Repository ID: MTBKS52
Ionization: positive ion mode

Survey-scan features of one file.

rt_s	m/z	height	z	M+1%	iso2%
1028	561.510	4.4e1	-	-	-
1028	522.503	4.0e1	-	-	-
1028	700.663	3.8e1	-	-	-
1028	682.648	3.6e1	-	-	-
1028	647.633	3.3e1	-	-	-
1028	533.476	3.3e1	-	-	-
1028	747.525	2.8e1	-	-	-
1028	737.573	2.6e1	-	-	-
1028	265.970	2.5e1	-	-	-
1028	484.480	2.1e1	-	-	-
1028	217.104	2.1e1	-	-	-
1028	495.474	2.0e1	-	-	-
1028	491.438	2.0e1	-	-	-
1028	544.486	1.8e1	-	-	-
1028	736.549	3.3e1	-	-	-
1028	480.450	2.4e1	-	-	-
1028	686.216	2.1e1	-	-	-
1028	619.459	1.3e1	-	-	-
1029	631.580	3.9e1	-	-	-
1029	525.508	2.8e1	-	-	-
1029	171.151	1.0e1	-	-	-
1029	637.639	4.2e1	-	-	-
1029	551.537	4.1e1	-	-	-
1029	531.444	3.9e1	-	-	-
1029	537.522	3.7e1	-	-	-
1029	542.463	1.7e1	-	-	-
1029	585.617	9.5e0	-	-	-
1030	540.550	4.7e1	-	-	-
1030	607.606	4.6e1	-	-	-
1030	539.526	3.8e1	-	-	-
1030	714.677	2.8e1	-	-	-
1030	722.722	2.2e1	-	-	-
1030	757.708	1.2e1	-	-	-
1030	510.491	3.6e1	-	-	-
1030	496.489	3.4e1	-	-	-
1030	645.607	3.0e1	-	-	-
1030	532.491	2.9e1	-	-	-
1030	556.580	2.4e1	-	-	-
1030	526.441	2.3e1	-	-	-
1030	170.105	1.8e1	-	-	-
1030	355.288	1.7e1	-	-	-
1030	733.750	1.6e1	-	-	-
1030	701.203	8.1e0	-	-	-
1031	574.538	4.4e1	-	-	-
1031	631.599	4.1e1	-	-	-
1031	589.551	3.6e1	-	-	-
1031	558.499	3.0e1	-	-	-
1031	541.546	2.7e1	-	-	-
1031	698.642	2.4e1	-	-	-
1031	438.388	1.7e1	-	-	-
1031	105.958	1.6e1	-	-	-
1031	730.709	3.4e1	-	-	-
1031	419.324	3.1e1	-	-	-
1031	611.642	3.1e1	-	-	-
1031	512.512	3.0e1	-	-	-
1031	686.206	2.8e1	-	-	-
1031	569.477	1.8e1	-	-	-
1032	565.541	4.1e1	-	-	-
1032	113.112	1.2e1	-	-	-
1032	713.245	1.1e1	-	-	-
1032	714.247	8.3e0	-	-	-
1033	674.664	4.5e1	-	-	-
1033	677.680	4.4e1	-	-	-
1033	587.524	3.3e1	-	-	-
1033	657.591	2.9e1	-	-	-
1033	508.483	2.8e1	-	-	-
1033	583.616	2.7e1	-	-	-
1033	547.510	2.7e1	-	-	-
1033	487.364	2.3e1	-	-	-
1033	499.499	1.1e1	-	-	-
1033	637.617	4.5e1	-	-	-
1033	500.510	1.4e1	-	-	-
1034	565.554	4.5e1	-	-	-
1034	539.536	3.4e1	-	-	-
1034	720.711	3.1e1	-	-	-
1034	542.561	3.1e1	-	-	-
1034	684.206	2.3e1	-	-	-
1034	698.223	2.2e1	-	-	-
1034	528.553	1.8e1	-	-	-
1034	548.521	4.6e1	-	-	-
1034	642.591	4.4e1	-	-	-
1034	647.615	4.3e1	-	-	-
1034	520.494	2.9e1	-	-	-
1034	585.505	2.9e1	-	-	-
1035	537.512	4.1e1	-	-	-
1035	617.567	3.7e1	-	-	-
1035	545.486	3.1e1	-	-	-
1035	714.693	2.9e1	1	53	-
1035	525.523	2.9e1	-	-	-
1035	675.659	2.9e1	-	-	-
1035	517.454	2.4e1	-	-	-
1035	511.493	2.3e1	-	-	-
1035	529.451	2.1e1	-	-	-
1035	465.419	1.1e1	-	-	-
1035	535.494	3.3e1	-	-	-
1035	726.681	2.4e1	-	-	-
1035	744.742	1.9e1	-	-	-
1035	421.342	1.8e1	-	-	-
1036	601.543	4.4e1	-	-	-
1036	621.612	4.3e1	-	-	-
1036	645.613	3.4e1	-	-	-
1036	571.475	2.6e1	-	-	-
1036	514.537	2.0e1	-	-	-
1036	614.544	4.3e1	-	-	-
1036	523.489	3.3e1	-	-	-
1036	570.612	2.1e1	-	-	-
1036	466.426	1.6e1	-	-	-
1037	547.488	3.3e1	-	-	-
1037	498.508	2.7e1	-	-	-
1037	543.455	2.1e1	-	-	-
1037	467.427	2.0e1	-	-	-
1037	495.471	2.0e1	-	-	-
1037	124.089	1.1e1	-	-	-
1037	623.624	4.3e1	-	-	-
1037	581.590	3.6e1	-	-	-
1037	716.682	3.5e1	-	-	-
1037	631.585	3.4e1	-	-	-
1037	719.711	2.7e1	-	-	-
1037	625.550	2.7e1	-	-	-
1037	519.464	2.4e1	-	-	-
1037	525.511	2.4e1	-	-	-
1037	468.448	1.6e1	-	-	-
1037	111.023	8.8e0	-	-	-
1038	700.652	4.7e1	-	-	-
1038	549.509	4.5e1	-	-	-
1038	675.641	3.6e1	-	-	-
1038	661.641	2.8e1	-	-	-
1038	492.447	2.0e1	-	-	-
1038	734.764	1.4e1	-	-	-
1038	481.452	1.3e1	-	-	-
1038	326.878	1.3e1	-	-	-
1038	157.086	1.1e1	-	-	-
1038	533.478	3.2e1	-	-	-
1038	504.449	2.3e1	-	-	-
1038	406.345	1.9e1	-	-	-
1038	484.483	1.8e1	-	-	-
1039	548.504	3.9e1	-	-	-
1039	570.591	2.5e1	-	-	-
1039	707.674	2.5e1	-	-	-
1039	113.111	8.6e0	-	-	-
1040	716.690	4.0e1	-	-	-
1040	532.489	2.9e1	-	-	-
1040	627.558	2.6e1	-	-	-
1040	129.990	2.3e1	-	-	-
1040	158.964	1.6e1	-	-	-
1040	400.314	6.1e0	-	-	-
1040	599.536	3.6e1	-	-	-
1040	111.092	3.2e1	-	-	-
1040	273.171	3.1e1	-	-	-
1040	544.480	2.5e1	-	-	-
1041	498.499	2.7e1	-	-	-
1041	507.466	2.5e1	-	-	-
1041	705.685	2.5e1	-	-	-
1041	391.289	2.4e1	-	-	-
1041	112.089	2.3e1	-	-	-
1041	515.433	1.6e1	-	-	-
1041	689.661	2.9e1	-	-	-
1041	542.553	2.3e1	-	-	-
1041	506.463	2.1e1	-	-	-
1041	102.097	1.9e1	-	-	-
1041	489.409	1.7e1	-	-	-
1042	702.686	3.3e1	-	-	-
1042	600.551	2.8e1	-	-	-
1042	487.382	2.6e1	-	-	-
1042	136.023	2.2e1	-	-	-
1042	529.442	2.0e1	-	-	-
1042	605.581	4.6e1	-	-	-
1042	587.517	3.5e1	-	-	-
1042	653.567	1.9e1	-	-	-
1042	111.017	6.1e0	-	-	-
1043	727.686	1.5e1	-	-	-
1043	465.418	9.1e0	-	-	-
1043	548.523	4.5e1	-	-	-
1043	659.610	3.4e1	-	-	-
1043	657.613	2.1e1	-	-	-
1043	768.734	1.3e1	-	-	-
1043	773.785	1.2e1	-	-	-
1043	721.622	1.0e1	-	-	-
1044	704.689	4.1e1	-	-	-
1044	698.649	3.1e1	-	-	-
1044	542.567	2.0e1	-	-	-
1044	554.566	4.6e1	-	-	-
1044	672.638	4.1e1	-	-	-
1044	526.530	3.7e1	-	-	-
1044	525.509	3.5e1	-	-	-
1045	537.515	3.5e1	-	-	-
1045	226.959	3.0e1	-	-	-
1045	545.481	3.0e1	-	-	-
1045	659.626	2.9e1	-	-	-
1045	728.694	2.6e1	-	-	-
1045	505.462	2.1e1	-	-	-
1045	468.439	1.7e1	-	-	-
1045	575.528	4.6e1	-	-	-
1045	623.632	3.8e1	-	-	-
1045	182.190	3.8e1	-	-	-
1045	531.453	3.4e1	-	-	-
1045	613.534	2.4e1	-	-	-
1045	713.658	1.7e1	-	-	-
1045	170.100	1.6e1	-	-	-
1046	682.642	3.9e1	-	-	-
